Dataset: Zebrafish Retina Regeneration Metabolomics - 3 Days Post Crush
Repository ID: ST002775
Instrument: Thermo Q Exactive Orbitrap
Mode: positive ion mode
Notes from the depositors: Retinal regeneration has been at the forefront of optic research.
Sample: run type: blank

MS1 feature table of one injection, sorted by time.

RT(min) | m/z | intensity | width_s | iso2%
7.11 | 196.928 | 7.8e4 | 31 | -
7.11 | 294.118 | 5.3e4 | 27 | -
7.13 | 134.972 | 7.4e4 | 26 | -
7.13 | 193.107 | 5.5e4 | 107 | -
7.13 | 249.184 | 4.2e4 | 95 | -
7.13 | 223.063 | 3.6e4 | 9 | -
7.15 | 274.914 | 5.4e4 | 16 | -
7.15 | 190.131 | 4.3e4 | 4 | -
7.15 | 97.065 | 3.5e4 | 22 | -
7.15 | 237.184 | 3.4e4 | 34 | -
7.16 | 199.995 | 5.9e4 | 9 | -
7.16 | 167.129 | 5.2e4 | 7 | -
7.16 | 159.101 | 5.1e4 | 392 | -
7.16 | 212.944 | 3.5e4 | 14 | -
7.16 | 179.091 | 3.5e4 | 27 | -
7.16 | 103.095 | 3.3e4 | 32 | -
7.16 | 196.126 | 3.2e4 | 14 | -
7.18 | 276.195 | 5.5e4 | 32 | -
7.18 | 288.930 | 5.2e4 | 24 | -
7.18 | 175.954 | 4.1e4 | 21 | -
7.18 | 202.973 | 4.0e4 | 13 | -
7.18 | 345.879 | 4.0e4 | 12 | -
7.18 | 104.107 | 3.9e4 | 9 | -
7.18 | 226.159 | 3.5e4 | 106 | -
7.18 | 202.143 | 3.2e4 | 28 | -
7.20 | 226.960 | 6.2e4 | 25 | -
7.20 | 214.938 | 5.7e4 | 29 | -
7.20 | 253.920 | 4.1e4 | 9 | -
7.20 | 143.070 | 3.9e4 | 6 | -
7.20 | 308.279 | 3.5e4 | 7 | -
7.20 | 115.088 | 3.4e4 | 23 | -
7.20 | 225.184 | 3.2e4 | 7 | -
7.20 | 181.158 | 3.2e4 | 12 | -
7.22 | 359.894 | 3.8e4 | 7 | -
7.22 | 227.164 | 3.7e4 | 18 | -
7.22 | 159.065 | 3.2e4 | 17 | -
7.23 | 127.073 | 7.0e4 | 216 | -
7.23 | 240.975 | 4.3e4 | 14 | -
7.25 | 213.148 | 3.6e4 | 8 | -
7.25 | 111.056 | 3.3e4 | 4 | -
